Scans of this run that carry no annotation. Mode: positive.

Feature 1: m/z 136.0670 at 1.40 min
> 33 %: [80.9766	119.0401]
8–33 %: [92.0283	98.9862]
≤ 8 %: [62.9668	67.0340	77.0422	81.0051	91.0583	92.0562	93.0344	94.0389	94.0466	94.0693	95.0700	107.0567	108.0066	109.0557	120.0400	136.0656]

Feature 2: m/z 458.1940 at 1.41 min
> 33 %: [309.1314	310.1388	458.1950]
8–33 %: [103.0572	311.1426	322.1389]
≤ 8 %: [77.0428	79.0583	105.0743	107.0523	130.0699	131.0530	281.8083	283.1318	308.1236	320.1347	321.1271	323.1476	412.1846]

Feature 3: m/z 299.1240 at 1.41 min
> 33 %: [130.0693]
8–33 %: [131.0703	143.0770	154.0694	254.0989	255.1002	256.1062	269.1130]
≤ 8 %: [86.0998	103.0584	115.0576	127.0563	128.0526	142.0688	144.0818	155.0725	182.0614	217.0940	253.0907	270.1164	271.1282	272.1338]

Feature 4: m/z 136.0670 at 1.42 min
> 33 %: [80.9779	92.0264	98.9875	119.0397]
8–33 %: [91.0571	107.0504	109.0411	120.0418	121.0856	136.0654]
≤ 8 %: [62.9697	77.0434	82.0444	84.0042	92.0579	93.0598	94.0443	108.0712]

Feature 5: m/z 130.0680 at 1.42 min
> 33 %: [77.0414	103.0576	130.0675]
8–33 %: [99.9481	102.0482]
≤ 8 %: [91.0571	91.9417	93.0419	104.0622	106.0773	115.9568	117.0559	117.0615	117.0688	128.0516]

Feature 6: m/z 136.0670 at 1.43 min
> 33 %: [80.9766	98.9869]
8–33 %: [92.0275	94.0427	119.0387]
≤ 8 %: [62.9608	62.9695	65.0167	68.0314	90.0458	91.0565	93.0360	95.0680	107.0882	120.0389	136.0685]

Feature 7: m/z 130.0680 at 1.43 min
> 33 %: [77.0420	130.0683]
8–33 %: [50.0176	78.0463	102.0523	103.0560]
≤ 8 %: [59.9286	79.0589	100.9583	101.0434	103.0492	103.0613	104.0605	115.0588	117.0599	128.0510]

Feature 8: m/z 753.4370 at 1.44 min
> 33 %: [102.0582	115.0889	136.0793	226.1234]
8–33 %: [70.0683	84.0470	86.0990	169.1390	198.1294	231.1036	246.1288	247.1151	249.1656	260.1445	268.2696	389.1889	398.2944	412.2296	523.2672	620.3152	621.3287	675.4385]

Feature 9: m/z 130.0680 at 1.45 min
> 33 %: [77.0417	103.0574	130.0682]
8–33 %: [90.0481	91.0572	102.0501	104.0614	128.0496]
≤ 8 %: [60.0708	65.0392	74.0125	76.0387	78.0403	84.0490	89.0348	102.9538	105.0463	115.0599	116.0495	116.0624	117.0522	117.0626]

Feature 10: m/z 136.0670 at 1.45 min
> 33 %: [80.9772]
8–33 %: [92.0264	98.9869	119.0384]
≤ 8 %: [62.9204	62.9669	62.9743	63.0146	65.0162	91.0606	92.0830	94.0429	110.0335	113.0428	120.0369	136.0640]

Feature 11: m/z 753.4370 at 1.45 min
> 33 %: [115.0903	136.0799	226.1234]
8–33 %: [70.0688	84.0473	86.0999	101.0722	102.0586	169.1389	198.1295	203.1079	208.1167	231.1042	247.1136	249.1652	268.2676	389.1878	412.2287	523.2679	620.3209]
≤ 8 %: [137.0830	246.1278]

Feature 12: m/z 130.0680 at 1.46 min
> 33 %: [77.0412	103.0569	130.0701]
8–33 %: [101.0472]
≤ 8 %: [69.0710	84.0461	84.0868	84.9971	86.1009	89.0486	91.0571	97.9548	101.1294	102.0538	104.0659	128.0551]

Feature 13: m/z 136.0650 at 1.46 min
> 33 %: [80.9775]
8–33 %: [92.0284	98.9877	119.0389]
≤ 8 %: [62.9663	65.0182	78.0451	81.1041	83.0348	84.0847	91.0585	94.0401	108.0522	109.0133	120.0370	120.0453	123.9196	136.0678]

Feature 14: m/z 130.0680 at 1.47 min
> 33 %: [77.0423	103.0562	130.0685]
8–33 %: [102.0364	102.0486	104.0649	128.0516]
≤ 8 %: [58.9994	78.0367	78.0468	97.9562	104.0542	104.0573	117.0643	118.0633	128.0655]

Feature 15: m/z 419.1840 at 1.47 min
> 33 %: [271.1294]
8–33 %: [103.0573	107.0524	270.1213	272.1285	419.1831]
≤ 8 %: [77.0435	79.0593	120.0815	131.0512	141.1111	146.0666	154.0737	165.1034	225.1027	243.1082	273.1437	282.1253	283.1305	284.1383	285.1353	311.1413]

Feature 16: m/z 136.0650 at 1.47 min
> 33 %: [80.9768	98.9872]
8–33 %: [67.0254	119.0406]
≤ 8 %: [62.9665	63.9739	67.0470	81.0161	91.0516	91.0593	92.0277	93.0669	94.0718	100.8577	107.0498	109.0686	109.0780	120.0378	136.0660]

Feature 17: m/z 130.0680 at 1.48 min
> 33 %: [77.0407	103.0583	130.0704]
8–33 %: [77.0336	78.0467	91.0632	128.0525]
≤ 8 %: [79.0598	80.0523	81.9392	84.0922	89.0352	91.0525	102.0463	104.0642	117.0567	124.9744]

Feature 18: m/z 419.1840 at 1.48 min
> 33 %: [271.1286]
8–33 %: [79.0561	103.0564	107.0524	131.0531	270.1212	272.1288	283.1295	419.1841]
≤ 8 %: [77.0398	86.0992	97.0780	117.0592	135.0839	146.0650	198.0611	223.0307	254.0957	271.2810	273.1374	284.1320	328.1311]

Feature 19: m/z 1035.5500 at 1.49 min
> 33 %: [136.0799	198.2263]
8–33 %: [202.0882	217.0878	250.1209	275.1086	278.1195	299.2742	320.1324	337.2505	341.2848	347.1411	354.2803	392.2966	393.2895	410.3088	455.3297	506.3443	507.3267	517.3467	670.3901	1000.5377]

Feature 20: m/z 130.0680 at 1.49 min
> 33 %: [77.0409	103.0577	130.0707]
8–33 %: [78.0456]
≤ 8 %: [51.0229	76.0364	101.0446	102.0457	102.0532	104.0589	106.0734	115.0653	116.0674	128.0500	128.0612]

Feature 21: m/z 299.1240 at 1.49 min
> 33 %: [130.0683]
8–33 %: [143.0773	154.0701	255.1027	269.1123	270.1168]
≤ 8 %: [72.0458	103.0580	115.0618	127.0585	128.0555	129.0643	131.0710	142.0699	144.0807	155.0687	155.0846	182.0654	242.1048	254.1038	256.1031	271.1266]

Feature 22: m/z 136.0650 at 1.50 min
> 33 %: [80.9759]
8–33 %: [92.0266	98.9876	119.0394]
≤ 8 %: [62.9668	66.0355	77.0449	79.0607	81.0357	87.0272	91.0610	92.0587	96.0694	99.0241	103.0896	107.0562	109.0579	121.0889	136.0624]

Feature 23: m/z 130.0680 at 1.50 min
> 33 %: [77.0419	103.0566	130.0684]
8–33 %: [91.0546]
≤ 8 %: [51.0214	65.0408	75.0274	78.0435	90.0484	102.0485	117.0605	127.0576]

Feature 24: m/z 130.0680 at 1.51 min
> 33 %: [77.0412	103.0585	130.0690]
8–33 %: [128.0561]
≤ 8 %: [74.0190	74.0280	75.0277	78.0403	78.0492	79.0543	89.0490	89.0777	91.0596	97.9540	102.0483	104.0619	117.0547	124.9701]

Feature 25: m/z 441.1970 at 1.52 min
> 33 %: [70.0660	105.0730	143.0626	158.0648	193.0482]
8–33 %: [91.0527	95.0522	95.0897	111.0716	115.0595	130.0791	133.0727	136.0760	152.0612	155.0872	158.0844	167.0703	169.0891	199.1581	230.0689	249.0630	284.1542]

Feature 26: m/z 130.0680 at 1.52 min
> 33 %: [77.0425	103.0569	130.0699]
8–33 %: [102.0508	104.0559	128.0545]
≤ 8 %: [83.0635	84.0836	90.0533	98.9657	101.0365	103.1066	116.0656	117.0600	117.0751	124.9733]

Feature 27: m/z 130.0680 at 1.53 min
> 33 %: [77.0418	130.0691]
8–33 %: [102.0500	103.0565	104.0648	128.0529]
≤ 8 %: [78.0431	83.9453	90.0474	91.0555	102.0384	117.0649	117.0753	126.9638]

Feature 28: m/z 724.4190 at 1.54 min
> 33 %: [84.0478	115.0902	136.0795	226.1249]
8–33 %: [70.0686	86.1002	102.0585	116.0926	141.1074	198.1298	203.1062	231.1014	246.1290	249.1631	368.2852	389.1909	523.2614	645.4263]
≤ 8 %: [101.0744	241.0866	646.4316	652.3085]

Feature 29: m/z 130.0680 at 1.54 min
> 33 %: [77.0421	103.0583	130.0679]
8–33 %: [128.0557]
≤ 8 %: [61.9736	71.0000	75.0280	77.1021	78.0442	89.0403	90.0526	98.9680	101.0471	101.9522	102.0490	102.9585	117.0641]

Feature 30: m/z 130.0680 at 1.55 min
> 33 %: [77.0422	103.0577	130.0683]
8–33 %: [128.0524]
≤ 8 %: [74.0977	74.9360	78.0461	91.0576	98.9619	101.0429	102.0466	102.0549	104.0527	104.0631	115.0622	117.0652]
